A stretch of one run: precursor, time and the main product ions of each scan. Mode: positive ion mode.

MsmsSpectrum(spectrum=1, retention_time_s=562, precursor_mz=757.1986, msms=[
    (117.090, 100),
    (99.079, 53),
    (447.292, 49),
    (175.133, 48),
    (438.288, 43),
    (409.268, 41),
    (467.307, 40),
    (496.837, 40),
    (554.371, 37),
    (525.353, 36),
    (186.124, 35),
    (389.253, 35),
    (505.332, 34),
    (157.106, 34)
])

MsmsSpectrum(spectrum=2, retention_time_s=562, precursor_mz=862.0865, msms=[
    (87.043, 100),
    (117.089, 41),
    (229.142, 38),
    (200.121, 37),
    (233.171, 37),
    (203.126, 33),
    (175.130, 26),
    (145.085, 21),
    (261.167, 16),
    (115.074, 15),
    (101.095, 13),
    (316.204, 13),
    (258.165, 13),
    (273.189, 12)
])

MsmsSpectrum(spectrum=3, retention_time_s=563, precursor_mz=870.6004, msms=[
    (593.275, 100),
    (533.253, 50),
    (594.279, 46),
    (870.606, 32),
    (534.257, 23),
    (592.269, 22),
    (87.043, 16),
    (460.227, 12),
    (459.215, 10),
    (711.675, 9),
    (710.661, 8),
    (461.229, 8),
    (535.260, 8),
    (849.575, 7)
])

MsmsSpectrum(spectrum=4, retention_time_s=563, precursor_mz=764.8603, msms=[
    (764.861, 100),
    (762.533, 24),
    (763.214, 24),
    (762.873, 24),
    (99.079, 15),
    (763.016, 11),
    (117.091, 11),
    (233.175, 11),
    (325.221, 11),
    (447.292, 10),
    (467.307, 9),
    (101.070, 9),
    (679.462, 9),
    (115.072, 8)
])

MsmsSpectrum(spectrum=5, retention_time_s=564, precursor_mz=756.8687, msms=[
    (233.171, 100),
    (409.266, 94),
    (305.877, 90),
    (438.294, 86),
    (117.091, 81),
    (496.335, 80),
    (175.135, 80),
    (99.080, 77),
    (679.458, 74),
    (447.293, 72),
    (525.356, 67),
    (389.251, 65),
    (215.143, 63),
    (621.407, 63)
])

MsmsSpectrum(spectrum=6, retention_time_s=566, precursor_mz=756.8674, msms=[
    (525.350, 100),
    (99.078, 94),
    (438.287, 87),
    (467.814, 84),
    (467.309, 78),
    (117.088, 73),
    (233.173, 71),
    (101.095, 69),
    (447.294, 65),
    (505.333, 63),
    (186.121, 61),
    (563.377, 59),
    (157.120, 58),
    (305.871, 58)
])

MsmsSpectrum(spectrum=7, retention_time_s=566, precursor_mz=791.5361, msms=[
    (791.529, 100),
    (789.550, 43),
    (789.047, 29),
    (788.542, 22),
    (337.106, 20),
    (787.539, 19),
    (157.121, 18),
    (206.139, 17),
    (87.043, 16),
    (768.518, 15),
    (117.089, 13),
    (233.171, 12),
    (235.172, 12),
    (99.080, 11)
])

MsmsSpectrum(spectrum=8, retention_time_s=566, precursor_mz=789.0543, msms=[
    (786.007, 100),
    (786.535, 78),
    (787.043, 74),
    (785.515, 70),
    (789.057, 56),
    (787.554, 39),
    (787.542, 37),
    (768.545, 27),
    (701.481, 22),
    (175.129, 20),
    (157.119, 20),
    (371.235, 20),
    (445.226, 20),
    (486.257, 20)
])

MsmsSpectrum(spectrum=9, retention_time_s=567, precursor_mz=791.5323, msms=[
    (791.534, 100),
    (789.061, 28),
    (157.122, 23),
    (789.539, 18),
    (768.515, 14),
    (235.157, 12),
    (175.131, 10),
    (99.079, 10),
    (429.271, 7),
    (788.532, 7),
    (87.041, 7),
    (215.166, 7),
    (349.263, 6),
    (290.717, 6)
])

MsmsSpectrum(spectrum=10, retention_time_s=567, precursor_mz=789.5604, msms=[
    (787.044, 100),
    (786.548, 73),
    (789.571, 56),
    (786.012, 52),
    (787.567, 47),
    (785.512, 35),
    (788.043, 26),
    (99.076, 24),
    (117.091, 21),
    (786.964, 21),
    (175.130, 19),
    (768.540, 18),
    (177.121, 17),
    (747.470, 16)
])

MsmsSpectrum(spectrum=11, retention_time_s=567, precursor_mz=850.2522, msms=[
    (371.100, 100),
    (355.067, 68),
    (299.063, 57),
    (372.106, 31),
    (359.027, 30),
    (445.117, 30),
    (356.066, 28),
    (223.062, 26),
    (285.010, 25),
    (225.045, 24),
    (281.051, 23),
    (373.097, 22),
    (446.114, 20),
    (117.091, 20)
])

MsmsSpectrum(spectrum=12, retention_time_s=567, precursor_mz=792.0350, msms=[
    (792.035, 100),
    (789.560, 29),
    (789.048, 24),
    (157.121, 18),
    (790.059, 16),
    (81.031, 14),
    (99.079, 13),
    (87.042, 11),
    (175.131, 11),
    (769.040, 9),
    (788.541, 9),
    (768.542, 8),
    (117.087, 8),
    (115.072, 8)
])

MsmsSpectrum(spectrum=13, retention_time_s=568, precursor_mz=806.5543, msms=[
    (806.557, 100),
    (804.074, 20),
    (804.594, 13),
    (117.087, 9),
    (264.185, 9),
    (804.554, 8),
    (215.163, 8),
    (526.259, 8),
    (81.028, 7),
    (233.181, 7),
    (99.081, 7),
    (472.660, 6),
    (803.218, 6),
    (234.182, 6)
])

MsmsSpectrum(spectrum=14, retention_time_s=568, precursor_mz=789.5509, msms=[
    (786.538, 100),
    (787.042, 78),
    (789.562, 67),
    (786.022, 65),
    (787.538, 42),
    (87.042, 28),
    (768.533, 26),
    (157.121, 25),
    (337.097, 24),
    (785.515, 24),
    (99.077, 21),
    (175.132, 19),
    (643.444, 17),
    (445.259, 15)
])

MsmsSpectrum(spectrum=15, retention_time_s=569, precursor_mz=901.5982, msms=[
    (901.604, 100),
    (899.120, 25),
    (899.623, 21),
    (87.042, 20),
    (878.613, 10),
    (879.108, 10),
    (117.092, 10),
    (899.957, 8),
    (233.176, 7),
    (175.129, 6),
    (115.075, 5),
    (737.491, 5),
    (897.637, 4),
    (897.700, 4)
])

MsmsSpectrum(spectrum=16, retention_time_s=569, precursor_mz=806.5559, msms=[
    (806.561, 100),
    (804.086, 21),
    (804.593, 18),
    (117.090, 13),
    (785.523, 8),
    (233.174, 7),
    (235.161, 7),
    (215.165, 7),
    (803.581, 7),
    (803.200, 5),
    (157.124, 5),
    (579.908, 5),
    (802.625, 5),
    (253.853, 4)
])

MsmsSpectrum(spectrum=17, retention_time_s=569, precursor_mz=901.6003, msms=[
    (901.600, 100),
    (899.628, 31),
    (899.118, 24),
    (87.042, 14),
    (879.086, 9),
    (878.596, 8),
    (117.090, 5),
    (258.166, 5),
    (879.601, 4),
    (81.030, 4),
    (319.214, 3),
    (899.961, 3),
    (898.962, 3),
    (849.592, 3)
])

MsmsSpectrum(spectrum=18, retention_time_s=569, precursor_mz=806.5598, msms=[
    (806.565, 100),
    (804.578, 34),
    (804.072, 27),
    (101.098, 15),
    (526.268, 13),
    (81.029, 11),
    (87.045, 10),
    (803.542, 9),
    (229.143, 9),
    (175.131, 8),
    (117.089, 8),
    (802.885, 7),
    (101.069, 7),
    (337.113, 7)
])

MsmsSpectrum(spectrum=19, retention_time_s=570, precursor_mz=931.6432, msms=[
    (931.650, 100),
    (929.668, 22),
    (929.165, 18),
    (881.299, 4),
    (117.089, 4),
    (313.203, 4),
    (679.472, 3),
    (175.127, 3),
    (928.133, 3),
    (186.130, 3),
    (233.180, 3),
    (588.539, 3),
    (927.692, 3),
    (849.652, 3)
])

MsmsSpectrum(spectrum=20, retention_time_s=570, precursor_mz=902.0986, msms=[
    (902.100, 100),
    (899.625, 28),
    (899.126, 24),
    (900.119, 20),
    (87.043, 12),
    (878.603, 11),
    (879.097, 7),
    (203.124, 6),
    (371.244, 3),
    (200.122, 3),
    (81.030, 3),
    (899.956, 3),
    (842.236, 3),
    (233.173, 3)
])

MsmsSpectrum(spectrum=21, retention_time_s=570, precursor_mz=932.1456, msms=[
    (932.145, 100),
    (930.634, 22),
    (929.672, 15),
    (929.166, 14),
    (930.169, 9),
    (928.674, 6),
    (117.091, 6),
    (99.079, 4),
    (177.127, 4),
    (928.616, 3),
    (845.084, 3),
    (447.296, 3),
    (843.033, 3),
    (908.110, 3)
])

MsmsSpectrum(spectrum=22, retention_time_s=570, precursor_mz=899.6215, msms=[
    (899.619, 100),
    (87.043, 63),
    (878.613, 24),
    (879.105, 22),
    (897.142, 19),
    (203.127, 15),
    (842.253, 14),
    (879.595, 14),
    (897.650, 12),
    (341.188, 9),
    (573.353, 8),
    (895.616, 8),
    (896.620, 8),
    (896.746, 7)
])

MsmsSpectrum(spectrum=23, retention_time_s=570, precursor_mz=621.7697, msms=[
    (619.367, 100),
    (117.090, 30),
    (619.434, 25),
    (619.319, 22),
    (244.167, 20),
    (215.143, 15),
    (534.995, 15),
    (81.032, 14),
    (515.325, 13),
    (618.746, 12),
    (310.310, 11),
    (291.215, 11),
    (618.417, 11),
    (186.125, 10)
])

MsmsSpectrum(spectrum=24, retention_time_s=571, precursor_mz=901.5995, msms=[
    (901.599, 100),
    (899.624, 28),
    (899.122, 25),
    (87.042, 9),
    (878.590, 9),
    (879.098, 7),
    (879.596, 5),
    (81.029, 4),
    (897.681, 4),
    (898.145, 3),
    (899.991, 3),
    (117.090, 3),
    (842.231, 2),
    (856.094, 2)
])

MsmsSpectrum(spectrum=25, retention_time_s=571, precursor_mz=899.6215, msms=[
    (899.621, 100),
    (87.043, 46),
    (879.106, 24),
    (896.642, 21),
    (878.603, 17),
    (897.149, 12),
    (879.604, 12),
    (880.111, 12),
    (117.091, 10),
    (897.646, 10),
    (880.074, 10),
    (261.171, 9),
    (99.082, 8),
    (849.570, 7)
])

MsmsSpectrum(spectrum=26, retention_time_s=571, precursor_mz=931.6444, msms=[
    (931.649, 100),
    (929.170, 19),
    (929.666, 14),
    (928.665, 5),
    (117.087, 3),
    (365.133, 3),
    (928.150, 3),
    (928.085, 3),
    (844.602, 2),
    (99.078, 2),
    (234.180, 2),
    (233.176, 2),
    (843.564, 2),
    (115.074, 2)
])

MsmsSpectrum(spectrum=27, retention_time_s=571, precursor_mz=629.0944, msms=[
    (629.096, 100),
    (215.146, 8),
    (186.123, 8),
    (81.030, 6),
    (228.819, 5),
    (117.091, 5),
    (175.131, 5),
    (371.234, 5),
    (233.172, 4),
    (190.900, 4),
    (626.412, 4),
    (135.103, 3),
    (401.080, 3),
    (487.323, 3)
])

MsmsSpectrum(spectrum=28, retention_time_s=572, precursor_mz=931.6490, msms=[
    (931.646, 100),
    (929.669, 15),
    (929.167, 8),
    (175.131, 5),
    (447.293, 4),
    (928.157, 4),
    (117.091, 3),
    (929.572, 3),
    (920.659, 3),
    (81.030, 2),
    (928.650, 2),
    (389.255, 2),
    (503.314, 2),
    (286.857, 2)
])

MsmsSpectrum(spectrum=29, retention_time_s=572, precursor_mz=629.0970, msms=[
    (629.096, 100),
    (117.092, 6),
    (186.123, 5),
    (313.197, 5),
    (286.862, 4),
    (487.324, 4),
    (215.145, 4),
    (185.119, 4),
    (611.722, 4),
    (337.109, 4),
    (81.029, 3),
    (554.369, 3),
    (247.167, 3),
    (563.379, 3)
])

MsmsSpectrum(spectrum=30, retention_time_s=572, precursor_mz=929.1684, msms=[
    (929.172, 100),
    (81.027, 31),
    (175.128, 26),
    (233.178, 22),
    (186.124, 19),
    (117.092, 18),
    (737.527, 16),
    (563.386, 16),
    (927.264, 16),
    (447.283, 15),
    (525.364, 15),
    (476.336, 14),
    (641.427, 14),
    (927.195, 14)
])

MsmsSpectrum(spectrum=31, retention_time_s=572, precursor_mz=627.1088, msms=[
    (186.122, 100),
    (117.086, 69),
    (81.028, 44),
    (247.825, 37),
    (625.400, 34),
    (467.307, 32),
    (157.122, 31),
    (175.131, 27),
    (185.938, 27),
    (190.899, 27),
    (224.171, 27),
    (527.345, 27),
    (487.307, 26),
    (115.074, 24)
])

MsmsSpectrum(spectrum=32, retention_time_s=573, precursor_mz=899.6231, msms=[
    (899.621, 100),
    (87.043, 40),
    (879.093, 31),
    (879.596, 17),
    (896.647, 15),
    (897.163, 12),
    (878.610, 12),
    (841.915, 10),
    (897.650, 10),
    (881.592, 9),
    (81.030, 7),
    (509.333, 7),
    (157.121, 6),
    (203.129, 6)
])

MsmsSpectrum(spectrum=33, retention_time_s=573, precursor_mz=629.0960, msms=[
    (629.097, 100),
    (117.091, 12),
    (215.142, 11),
    (186.123, 9),
    (81.030, 8),
    (244.170, 8),
    (175.133, 6),
    (273.185, 6),
    (233.172, 4),
    (247.830, 4),
    (87.042, 4),
    (627.119, 4),
    (337.099, 3),
    (331.209, 3)
])

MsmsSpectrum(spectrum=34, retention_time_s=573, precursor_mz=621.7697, msms=[
    (619.364, 100),
    (117.088, 43),
    (175.133, 30),
    (186.122, 22),
    (215.148, 16),
    (371.241, 14),
    (619.452, 14),
    (228.815, 13),
    (447.289, 12),
    (619.083, 11),
    (438.294, 10),
    (592.501, 10),
    (267.167, 10),
    (291.213, 10)
])

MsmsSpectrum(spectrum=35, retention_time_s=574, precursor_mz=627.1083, msms=[
    (117.089, 100),
    (233.171, 46),
    (81.031, 29),
    (175.132, 26),
    (305.874, 26),
    (186.128, 25),
    (190.905, 25),
    (215.147, 25),
    (409.275, 23),
    (563.374, 23),
    (247.826, 22),
    (214.129, 21),
    (429.281, 21),
    (290.958, 21)
])

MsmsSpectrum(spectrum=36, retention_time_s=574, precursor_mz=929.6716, msms=[
    (929.668, 100),
    (117.092, 52),
    (175.135, 46),
    (927.686, 30),
    (926.691, 25),
    (603.401, 19),
    (927.192, 19),
    (242.192, 18),
    (332.223, 18),
    (274.202, 18),
    (563.367, 18),
    (487.324, 17),
    (505.331, 17),
    (563.411, 16)
])

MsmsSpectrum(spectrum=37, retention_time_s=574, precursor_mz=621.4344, msms=[
    (619.367, 100),
    (117.091, 55),
    (619.434, 21),
    (618.404, 21),
    (81.030, 20),
    (619.098, 20),
    (244.165, 19),
    (215.146, 18),
    (233.169, 18),
    (389.248, 18),
    (175.131, 14),
    (267.178, 14),
    (467.806, 13),
    (618.747, 13)
])

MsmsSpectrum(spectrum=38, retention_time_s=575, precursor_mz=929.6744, msms=[
    (929.670, 100),
    (117.091, 27),
    (928.153, 20),
    (175.132, 19),
    (880.951, 16),
    (99.077, 15),
    (927.210, 15),
    (926.704, 14),
    (927.719, 14),
    (337.107, 14),
    (157.104, 12),
    (118.093, 12),
    (291.210, 12),
    (273.191, 12)
])

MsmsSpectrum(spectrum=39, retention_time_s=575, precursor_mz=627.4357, msms=[
    (186.125, 100),
    (117.092, 70),
    (273.193, 64),
    (248.162, 63),
    (99.079, 52),
    (625.373, 52),
    (233.180, 51),
    (447.274, 49),
    (627.437, 46),
    (115.073, 45),
    (215.149, 45),
    (381.123, 45),
    (603.279, 44),
    (325.899, 39)
])

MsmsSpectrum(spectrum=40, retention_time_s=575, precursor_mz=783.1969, msms=[
    (783.196, 100),
    (781.542, 63),
    (779.514, 43),
    (184.074, 28),
    (157.122, 28),
    (175.130, 24),
    (764.190, 24),
    (200.119, 21),
    (337.098, 21),
    (781.206, 21),
    (99.037, 19),
    (362.258, 19),
    (781.623, 19),
    (400.953, 16)
])

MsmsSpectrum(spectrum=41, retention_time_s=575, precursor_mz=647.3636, msms=[
    (337.105, 100),
    (647.365, 64),
    (338.111, 12),
    (645.494, 7),
    (87.042, 4),
    (629.109, 4),
    (217.785, 3),
    (117.089, 3),
    (175.133, 3),
    (297.812, 3),
    (540.331, 3),
    (312.005, 3),
    (645.393, 3),
    (582.903, 3)
])

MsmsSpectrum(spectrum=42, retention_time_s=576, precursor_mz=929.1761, msms=[
    (929.164, 100),
    (117.091, 31),
    (233.177, 26),
    (926.684, 23),
    (587.555, 19),
    (115.074, 18),
    (927.181, 16),
    (545.364, 15),
    (175.128, 15),
    (927.158, 14),
    (761.608, 14),
    (621.421, 13),
    (924.648, 13),
    (844.050, 13)
])

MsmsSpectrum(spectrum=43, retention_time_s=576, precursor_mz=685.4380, msms=[
    (685.435, 100),
    (386.343, 50),
    (647.369, 40),
    (668.616, 26),
    (683.623, 24),
    (667.625, 23),
    (569.322, 21),
    (280.260, 20),
    (384.321, 18),
    (513.249, 18),
    (457.199, 16),
    (401.132, 15),
    (682.578, 13),
    (682.638, 12)
])

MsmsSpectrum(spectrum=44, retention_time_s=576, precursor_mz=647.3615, msms=[
    (337.104, 100),
    (647.363, 43),
    (338.107, 7),
    (175.130, 6),
    (481.273, 2),
    (645.526, 2),
    (233.171, 2)
])

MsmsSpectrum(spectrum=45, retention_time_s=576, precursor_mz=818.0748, msms=[
    (816.075, 100),
    (815.038, 96),
    (814.540, 78),
    (815.553, 77),
    (816.560, 50),
    (337.105, 43),
    (764.194, 41),
    (117.087, 39),
    (818.077, 38),
    (764.528, 31),
    (797.554, 24),
    (764.865, 23),
    (99.080, 21),
    (157.124, 18)
])

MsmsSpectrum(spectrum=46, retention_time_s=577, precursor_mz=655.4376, msms=[
    (337.104, 100),
    (338.109, 50),
    (655.432, 32),
    (339.110, 30),
    (267.181, 5),
    (417.244, 5),
    (118.087, 4),
    (155.140, 4),
    (618.938, 4),
    (653.460, 4),
    (111.119, 4),
    (652.564, 4),
    (175.132, 4),
    (338.162, 4)
])

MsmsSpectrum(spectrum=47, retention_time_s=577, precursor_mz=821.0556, msms=[
    (821.059, 100),
    (818.578, 29),
    (818.079, 28),
    (764.208, 19),
    (764.530, 16),
    (819.070, 15),
    (233.178, 10),
    (81.030, 8),
    (797.556, 8),
    (115.076, 7),
    (117.091, 7),
    (157.120, 7),
    (264.179, 6),
    (764.872, 6)
])

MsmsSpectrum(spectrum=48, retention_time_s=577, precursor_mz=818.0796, msms=[
    (816.070, 100),
    (815.559, 87),
    (816.568, 64),
    (815.045, 62),
    (764.521, 58),
    (814.532, 51),
    (818.069, 43),
    (305.874, 34),
    (117.091, 25),
    (99.078, 20),
    (798.039, 18),
    (157.118, 18),
    (799.051, 16),
    (815.697, 15)
])

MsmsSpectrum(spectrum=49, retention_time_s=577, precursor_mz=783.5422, msms=[
    (783.536, 100),
    (781.542, 33),
    (781.881, 30),
    (87.043, 23),
    (780.514, 14),
    (781.201, 13),
    (175.134, 12),
    (779.514, 11),
    (337.102, 10),
    (215.143, 9),
    (429.277, 8),
    (99.078, 8),
    (186.123, 8),
    (780.892, 8)
])

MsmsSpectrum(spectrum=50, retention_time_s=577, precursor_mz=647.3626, msms=[
    (337.105, 100),
    (647.369, 17),
    (338.106, 12),
    (628.770, 5),
    (175.133, 3),
    (337.042, 3),
    (645.489, 3),
    (430.290, 2),
    (604.401, 2)
])

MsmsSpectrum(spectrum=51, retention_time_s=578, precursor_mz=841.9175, msms=[
    (841.919, 100),
    (840.263, 33),
    (839.931, 14),
    (838.622, 12),
    (233.177, 12),
    (839.590, 11),
    (838.268, 9),
    (389.254, 9),
    (87.041, 9),
    (447.296, 8),
    (337.103, 8),
    (505.338, 8),
    (117.089, 8),
    (783.867, 8)
])

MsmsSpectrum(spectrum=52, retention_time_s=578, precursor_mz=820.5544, msms=[
    (820.557, 100),
    (818.574, 26),
    (818.076, 25),
    (764.862, 17),
    (764.526, 12),
    (157.120, 12),
    (117.088, 11),
    (764.189, 10),
    (99.078, 10),
    (175.132, 9),
    (817.560, 8),
    (337.103, 7),
    (235.161, 6),
    (817.075, 6)
])

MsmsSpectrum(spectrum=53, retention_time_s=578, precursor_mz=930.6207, msms=[
    (930.619, 100),
    (928.646, 25),
    (928.139, 22),
    (87.042, 13),
    (908.114, 13),
    (175.134, 12),
    (99.081, 9),
    (908.620, 9),
    (233.172, 7),
    (587.533, 7),
    (926.681, 6),
    (447.293, 5),
    (117.092, 5),
    (907.626, 5)
])

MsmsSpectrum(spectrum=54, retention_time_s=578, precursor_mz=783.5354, msms=[
    (783.540, 100),
    (781.872, 31),
    (781.533, 22),
    (87.041, 15),
    (233.181, 14),
    (244.164, 14),
    (99.078, 13),
    (200.119, 12),
    (117.088, 12),
    (101.095, 11),
    (337.109, 10),
    (781.214, 9),
    (409.265, 9),
    (331.731, 8)
])

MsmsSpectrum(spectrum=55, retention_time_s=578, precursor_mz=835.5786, msms=[
    (835.577, 100),
    (337.105, 28),
    (833.101, 26),
    (833.651, 23),
    (833.599, 22),
    (81.030, 20),
    (117.088, 20),
    (612.417, 19),
    (554.382, 18),
    (496.325, 18),
    (206.138, 16),
    (447.288, 15),
    (389.250, 15),
    (782.866, 15)
])

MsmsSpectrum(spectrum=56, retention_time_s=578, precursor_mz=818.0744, msms=[
    (816.072, 100),
    (818.082, 85),
    (815.553, 82),
    (814.540, 73),
    (815.035, 70),
    (816.573, 63),
    (764.208, 44),
    (764.522, 39),
    (764.864, 32),
    (797.547, 30),
    (157.121, 26),
    (99.078, 22),
    (371.241, 20),
    (337.103, 19)
])

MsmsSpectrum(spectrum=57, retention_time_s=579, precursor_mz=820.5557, msms=[
    (820.551, 100),
    (818.076, 26),
    (818.573, 25),
    (764.192, 21),
    (797.549, 15),
    (798.052, 13),
    (816.585, 12),
    (817.052, 12),
    (764.854, 9),
    (817.589, 9),
    (764.513, 8),
    (101.093, 6),
    (215.167, 6),
    (337.104, 6)
])

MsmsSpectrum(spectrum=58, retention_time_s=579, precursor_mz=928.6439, msms=[
    (928.648, 100),
    (87.042, 51),
    (908.117, 48),
    (907.615, 33),
    (908.604, 16),
    (926.172, 16),
    (313.193, 16),
    (203.126, 15),
    (563.370, 15),
    (117.090, 15),
    (925.658, 15),
    (135.101, 11),
    (920.670, 10),
    (175.134, 10)
])

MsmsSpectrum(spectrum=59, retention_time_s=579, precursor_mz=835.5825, msms=[
    (835.579, 100),
    (833.600, 17),
    (99.077, 15),
    (175.132, 15),
    (117.089, 14),
    (833.095, 14),
    (235.160, 14),
    (383.262, 11),
    (337.112, 10),
    (362.263, 10),
    (525.363, 10),
    (496.325, 9),
    (101.097, 9),
    (525.841, 8)
])

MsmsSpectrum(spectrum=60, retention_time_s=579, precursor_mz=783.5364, msms=[
    (783.538, 100),
    (781.882, 39),
    (781.544, 30),
    (781.208, 16),
    (780.552, 10),
    (145.081, 9),
    (496.829, 9),
    (779.892, 8),
    (505.338, 8),
    (380.245, 8),
    (215.146, 7),
    (364.258, 7),
    (779.528, 7),
    (203.131, 6)
])

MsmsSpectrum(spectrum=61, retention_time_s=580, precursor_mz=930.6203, msms=[
    (930.619, 100),
    (928.645, 40),
    (928.144, 28),
    (87.043, 13),
    (907.620, 6),
    (908.119, 5),
    (203.129, 5),
    (909.126, 3),
    (908.616, 3),
    (926.684, 3),
    (928.015, 3),
    (371.242, 3),
    (927.717, 2),
    (880.944, 2)
])

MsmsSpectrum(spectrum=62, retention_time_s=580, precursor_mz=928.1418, msms=[
    (928.145, 100),
    (87.043, 85),
    (908.126, 47),
    (907.616, 43),
    (925.668, 28),
    (145.087, 21),
    (200.117, 20),
    (909.109, 17),
    (924.127, 16),
    (908.608, 15),
    (926.172, 13),
    (261.171, 11),
    (357.187, 11),
    (879.108, 11)
])

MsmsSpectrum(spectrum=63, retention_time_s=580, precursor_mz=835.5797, msms=[
    (835.575, 100),
    (833.600, 25),
    (175.132, 15),
    (505.333, 13),
    (525.354, 12),
    (115.074, 11),
    (117.089, 11),
    (783.852, 11),
    (157.121, 11),
    (467.306, 10),
    (795.542, 10),
    (87.042, 10),
    (447.288, 10),
    (233.178, 10)
])

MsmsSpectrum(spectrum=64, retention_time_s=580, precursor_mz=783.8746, msms=[
    (783.878, 100),
    (781.878, 49),
    (782.218, 42),
    (781.538, 33),
    (781.197, 31),
    (87.042, 24),
    (175.133, 20),
    (780.541, 13),
    (157.122, 13),
    (203.128, 11),
    (486.264, 11),
    (124.088, 10),
    (780.213, 10),
    (781.064, 10)
])

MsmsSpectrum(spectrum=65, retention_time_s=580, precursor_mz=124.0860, msms=[
    (124.086, 100),
    (84.042, 3),
    (83.060, 3),
    (115.971, 2),
    (107.055, 2)
])

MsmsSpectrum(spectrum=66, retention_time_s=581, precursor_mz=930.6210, msms=[
    (930.621, 100),
    (928.145, 33),
    (928.645, 31),
    (87.042, 10),
    (907.617, 7),
    (908.126, 6),
    (908.616, 3),
    (203.127, 3),
    (258.160, 2),
    (927.707, 2),
    (928.964, 2),
    (117.090, 2),
    (261.167, 1),
    (880.613, 1)
])

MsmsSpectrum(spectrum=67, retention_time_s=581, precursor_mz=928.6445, msms=[
    (928.644, 100),
    (87.043, 66),
    (908.115, 44),
    (907.615, 24),
    (319.210, 20),
    (926.167, 20),
    (203.131, 19),
    (909.122, 18),
    (925.655, 16),
    (908.627, 15),
    (200.126, 15),
    (117.089, 13),
    (879.098, 12),
    (313.193, 11)
])

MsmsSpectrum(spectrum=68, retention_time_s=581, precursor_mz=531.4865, msms=[
    (531.481, 100),
    (166.090, 4),
    (139.066, 3),
    (386.219, 3),
    (501.577, 3),
    (181.085, 3),
    (235.979, 3),
    (515.312, 3),
    (529.360, 3),
    (174.984, 3),
    (191.902, 3),
    (244.197, 3),
    (251.049, 3),
    (381.797, 3)
])

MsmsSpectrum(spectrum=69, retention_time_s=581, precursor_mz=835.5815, msms=[
    (835.580, 100),
    (833.103, 24),
    (87.042, 18),
    (117.087, 18),
    (99.081, 17),
    (833.598, 16),
    (496.330, 15),
    (583.402, 14),
    (496.835, 12),
    (215.148, 12),
    (612.409, 10),
    (728.504, 10),
    (783.871, 10),
    (563.372, 9)
])

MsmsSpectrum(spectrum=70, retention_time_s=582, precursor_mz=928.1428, msms=[
    (928.143, 100),
    (87.042, 43),
    (908.119, 41),
    (907.614, 37),
    (926.168, 28),
    (925.682, 18),
    (908.616, 17),
    (81.030, 10),
    (117.090, 9),
    (203.125, 9),
    (233.175, 9),
    (591.367, 9),
    (255.156, 7),
    (88.046, 7)
])

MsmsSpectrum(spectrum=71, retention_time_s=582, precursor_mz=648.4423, msms=[
    (337.103, 100),
    (648.441, 40),
    (338.106, 17),
    (117.089, 7),
    (186.123, 5),
    (81.030, 4),
    (646.927, 4),
    (646.414, 2),
    (365.138, 2)
])

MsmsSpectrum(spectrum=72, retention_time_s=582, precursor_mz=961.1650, msms=[
    (961.166, 100),
    (958.188, 20),
    (958.675, 14),
    (959.647, 11),
    (957.698, 7),
    (337.109, 7),
    (958.004, 6),
    (959.172, 6),
    (957.183, 5),
    (958.338, 5),
    (957.642, 5),
    (233.177, 4),
    (957.586, 4),
    (117.093, 4)
])

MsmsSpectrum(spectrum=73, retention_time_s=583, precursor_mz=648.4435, msms=[
    (337.103, 100),
    (648.444, 50),
    (338.110, 11),
    (117.091, 7),
    (175.133, 6),
    (646.433, 4),
    (215.144, 3),
    (228.810, 3),
    (166.098, 3),
    (273.187, 2)
])

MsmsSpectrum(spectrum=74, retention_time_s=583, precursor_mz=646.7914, msms=[
    (337.103, 100),
    (117.091, 15),
    (646.795, 9),
    (81.030, 7),
    (291.219, 6),
    (267.165, 6),
    (233.176, 6),
    (115.074, 6),
    (101.094, 5),
    (87.041, 4),
    (563.378, 4),
    (247.828, 4),
    (99.080, 4),
    (554.864, 3)
])

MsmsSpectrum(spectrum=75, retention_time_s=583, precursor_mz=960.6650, msms=[
    (960.666, 100),
    (958.184, 16),
    (958.687, 11),
    (957.676, 10),
    (957.998, 6),
    (87.042, 5),
    (956.679, 5),
    (957.336, 5),
    (186.122, 5),
    (957.235, 4),
    (117.090, 4),
    (365.145, 4),
    (958.337, 4),
    (389.251, 3)
])

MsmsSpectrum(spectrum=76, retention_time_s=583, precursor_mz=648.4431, msms=[
    (337.103, 100),
    (648.443, 75),
    (338.106, 15),
    (117.092, 8),
    (81.030, 4),
    (646.937, 4),
    (267.179, 3),
    (248.166, 3),
    (186.123, 3),
    (646.469, 3),
    (371.233, 3),
    (233.178, 2),
    (273.696, 2),
    (646.426, 2)
])

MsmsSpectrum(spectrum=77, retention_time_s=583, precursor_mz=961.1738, msms=[
    (961.168, 100),
    (958.691, 15),
    (959.654, 15),
    (958.188, 9),
    (959.199, 8),
    (957.682, 4),
    (117.089, 3),
    (118.092, 3),
    (957.166, 3),
    (291.214, 3),
    (949.693, 3),
    (931.124, 3),
    (487.318, 3),
    (957.974, 3)
])

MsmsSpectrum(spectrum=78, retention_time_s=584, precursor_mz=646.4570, msms=[
    (337.105, 100),
    (117.090, 17),
    (175.131, 15),
    (215.147, 15),
    (186.122, 13),
    (247.827, 13),
    (646.452, 12),
    (291.214, 7),
    (641.449, 7),
    (176.136, 6),
    (338.109, 6),
    (118.093, 6),
    (642.983, 5),
    (306.220, 5)
])

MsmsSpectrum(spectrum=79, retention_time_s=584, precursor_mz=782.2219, msms=[
    (782.221, 100),
    (780.565, 46),
    (779.893, 45),
    (87.042, 44),
    (115.075, 37),
    (679.452, 37),
    (99.082, 34),
    (117.091, 27),
    (779.493, 26),
    (779.537, 25),
    (780.215, 25),
    (233.172, 24),
    (337.102, 24),
    (525.360, 22)
])

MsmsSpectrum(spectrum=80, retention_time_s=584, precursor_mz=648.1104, msms=[
    (337.104, 100),
    (648.108, 90),
    (338.107, 11),
    (117.090, 6),
    (646.454, 5),
    (99.080, 5),
    (267.180, 4),
    (215.150, 4),
    (175.133, 4),
    (247.828, 4),
    (305.877, 3),
    (244.166, 3),
    (157.104, 3),
    (273.186, 3)
])

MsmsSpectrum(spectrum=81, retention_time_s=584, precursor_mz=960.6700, msms=[
    (960.671, 100),
    (958.686, 27),
    (958.182, 17),
    (957.991, 4),
    (117.089, 4),
    (337.103, 4),
    (957.684, 4),
    (958.590, 4),
    (291.209, 3),
    (874.121, 3),
    (371.243, 2),
    (931.626, 2),
    (956.735, 2),
    (623.148, 2)
])

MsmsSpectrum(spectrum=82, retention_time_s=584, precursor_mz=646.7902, msms=[
    (337.104, 100),
    (186.122, 17),
    (117.090, 16),
    (646.792, 13),
    (215.146, 8),
    (338.105, 8),
    (371.238, 8),
    (291.214, 7),
    (175.131, 7),
    (641.785, 6),
    (641.108, 6),
    (81.028, 5),
    (267.177, 5),
    (255.154, 5)
])

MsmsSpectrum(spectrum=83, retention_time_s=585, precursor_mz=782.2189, msms=[
    (782.219, 100),
    (779.523, 57),
    (99.079, 54),
    (117.091, 53),
    (778.528, 47),
    (87.042, 46),
    (175.132, 36),
    (779.883, 30),
    (762.514, 29),
    (389.252, 29),
    (737.497, 28),
    (81.031, 27),
    (554.384, 26),
    (780.572, 26)
])

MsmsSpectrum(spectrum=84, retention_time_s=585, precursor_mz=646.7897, msms=[
    (337.104, 100),
    (186.122, 23),
    (117.089, 23),
    (215.143, 19),
    (267.182, 16),
    (646.795, 12),
    (247.830, 11),
    (81.030, 10),
    (233.175, 9),
    (287.191, 8),
    (175.132, 8),
    (371.238, 7),
    (244.164, 7),
    (603.403, 6)
])

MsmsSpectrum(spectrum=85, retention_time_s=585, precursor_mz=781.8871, msms=[
    (781.880, 100),
    (87.042, 44),
    (447.293, 44),
    (117.089, 31),
    (779.533, 29),
    (780.229, 28),
    (175.134, 23),
    (438.273, 23),
    (313.206, 20),
    (778.598, 20),
    (364.250, 19),
    (525.361, 18),
    (679.462, 18),
    (777.530, 18)
])

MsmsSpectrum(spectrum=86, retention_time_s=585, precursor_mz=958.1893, msms=[
    (958.195, 100),
    (337.109, 28),
    (175.134, 25),
    (117.089, 23),
    (956.237, 18),
    (81.029, 15),
    (233.181, 15),
    (955.690, 14),
    (873.600, 14),
    (931.127, 14),
    (952.674, 14),
    (244.168, 13),
    (880.931, 13),
    (331.208, 13)
])

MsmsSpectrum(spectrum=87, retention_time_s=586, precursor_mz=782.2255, msms=[
    (782.218, 100),
    (87.042, 37),
    (175.130, 30),
    (780.548, 23),
    (496.335, 20),
    (779.535, 19),
    (81.030, 16),
    (200.121, 16),
    (233.173, 16),
    (621.422, 16),
    (467.310, 15),
    (679.472, 14),
    (117.090, 13),
    (780.221, 13)
])

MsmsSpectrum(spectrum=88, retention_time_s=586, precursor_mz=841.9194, msms=[
    (841.919, 100),
    (839.928, 21),
    (840.267, 19),
    (783.879, 12),
    (783.532, 11),
    (784.541, 9),
    (496.336, 8),
    (117.091, 7),
    (157.121, 6),
    (784.885, 6),
    (467.305, 6),
    (838.610, 6),
    (87.041, 5),
    (337.100, 5)
])

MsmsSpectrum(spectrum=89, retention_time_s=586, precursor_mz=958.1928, msms=[
    (958.193, 100),
    (117.090, 64),
    (87.042, 31),
    (429.288, 29),
    (233.172, 28),
    (679.456, 28),
    (955.615, 26),
    (186.123, 25),
    (793.530, 24),
    (849.590, 23),
    (955.686, 22),
    (738.498, 21),
    (874.614, 20),
    (452.188, 20)
])

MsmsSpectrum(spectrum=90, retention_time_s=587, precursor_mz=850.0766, msms=[
    (850.078, 100),
    (847.591, 50),
    (847.094, 43),
    (848.088, 19),
    (826.579, 14),
    (846.095, 13),
    (847.676, 12),
    (797.549, 12),
    (846.899, 11),
    (337.098, 10),
    (805.543, 10),
    (847.934, 10),
    (847.254, 10),
    (828.570, 9)
])

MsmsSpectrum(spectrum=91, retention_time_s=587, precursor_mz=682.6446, msms=[
    (365.135, 100),
    (337.106, 63),
    (366.138, 37),
    (682.635, 22),
    (664.622, 15),
    (280.264, 13),
    (338.107, 11),
    (680.464, 7),
    (679.454, 6),
    (298.272, 6),
    (367.144, 6),
    (665.640, 6),
    (262.253, 4),
    (263.240, 3)
])

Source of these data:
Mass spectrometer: maXis
Study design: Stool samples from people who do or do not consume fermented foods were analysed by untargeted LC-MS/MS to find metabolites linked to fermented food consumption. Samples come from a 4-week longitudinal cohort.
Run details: run type: blank
Study: Danone fermentation study
Tags: fecal, fermentation, fermented foods
